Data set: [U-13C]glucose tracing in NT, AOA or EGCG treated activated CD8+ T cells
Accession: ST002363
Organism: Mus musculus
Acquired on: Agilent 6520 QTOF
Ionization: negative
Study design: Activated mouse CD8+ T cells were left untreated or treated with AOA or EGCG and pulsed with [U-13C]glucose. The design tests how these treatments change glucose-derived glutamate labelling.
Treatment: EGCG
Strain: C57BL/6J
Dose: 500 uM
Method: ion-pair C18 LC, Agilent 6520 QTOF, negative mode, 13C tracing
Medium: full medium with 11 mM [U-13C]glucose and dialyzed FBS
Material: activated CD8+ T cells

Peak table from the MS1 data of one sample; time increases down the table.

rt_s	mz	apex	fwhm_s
365	1087.477	1.2e3	7
365	1269.784	2.1e3	9
365	1201.794	2.6e3	8
365	992.316	1.6e3	12
365	1201.120	1.4e3	10
365	1110.139	1.2e3	9
365	1370.758	3.7e3	9
365	759.371	2.5e3	10
365	794.866	2.4e3	11
365	1314.438	1.1e3	9
366	895.848	2.1e3	9
366	861.353	4.0e3	9
366	929.341	3.9e3	10
366	454.928	3.0e3	12
366	1269.277	2.5e3	9
366	1405.252	1.9e3	9
366	1405.418	1.2e3	6
366	1201.450	1.1e3	4
366	1269.438	1.1e3	5
366	1099.312	3.0e3	9
366	1235.288	2.2e3	11
366	725.376	1.9e3	11
366	1223.786	1.3e3	9
366	1065.315	3.1e3	8
366	1201.289	2.7e3	9
366	726.878	2.4e3	11
366	862.857	2.1e3	11
366	1439.251	1.6e3	9
366	1359.426	1.2e3	9
366	997.831	3.6e3	10
366	1133.304	2.9e3	9
366	1167.300	2.7e3	9
366	1155.466	1.8e3	8
366	1473.239	1.6e3	9
366	1303.775	1.4e3	10
366	1201.432	1.2e3	2
367	827.359	4.1e3	9
367	318.953	2.2e3	14
367	1246.115	1.6e3	8
367	1337.094	1.3e3	8
367	1427.411	1.2e3	8
367	963.335	3.9e3	9
367	895.348	3.7e3	10
367	1472.741	3.3e3	9
367	1438.744	2.8e3	8
367	1337.264	2.2e3	9
367	1303.275	2.2e3	10
367	963.837	1.9e3	9
367	1235.788	1.4e3	10
367	793.365	4.1e3	10
367	1371.264	1.9e3	10
367	1133.129	1.4e3	8
367	1574.720	1.4e3	8
367	1155.798	1.1e3	7
367	1506.734	2.1e3	8
367	386.940	2.1e3	14
367	1314.101	1.4e3	8
367	1291.774	1.2e3	9
368	997.329	3.5e3	9
368	1540.728	2.5e3	8
368	1246.450	1.2e3	8
368	1518.067	1.2e3	6
368	1031.323	3.2e3	9
368	1178.128	1.8e3	8
368	1269.106	1.5e3	9
368	1291.437	1.5e3	7
368	1382.093	1.2e3	7
368	1302.770	4.2e3	9
368	250.965	2.2e3	12
368	1223.452	1.5e3	9
368	1507.239	1.2e3	9
368	1167.800	1.6e3	9
369	1439.752	1.1e3	4
370	1026.314	1.2e3	6
370	997.348	2.8e3	3
371	861.369	3.4e3	3
371	454.932	1.8e3	1
371	963.354	2.9e3	3
371	1337.810	1.7e3	2
371	1405.795	1.5e3	3
371	1167.841	1.2e3	2
371	726.933	1.6e3	2
371	827.883	1.3e3	2
371	182.042	4.4e3	2
371	1033.988	4.0e3	4
371	1133.857	3.0e3	2
371	930.911	1.6e3	2
371	1066.900	1.4e3	2
371	1031.863	1.4e3	2
371	987.850	1.4e3	2
372	318.016	4.1e3	2
372	250.029	2.4e3	2
372	856.362	1.4e3	3
372	1134.890	1.2e3	1
372	1060.324	1.1e3	3
372	924.351	1.1e3	2
372	114.054	1.5e3	4
372	783.884	1.5e3	2
372	919.862	1.5e3	2
372	998.907	1.3e3	1
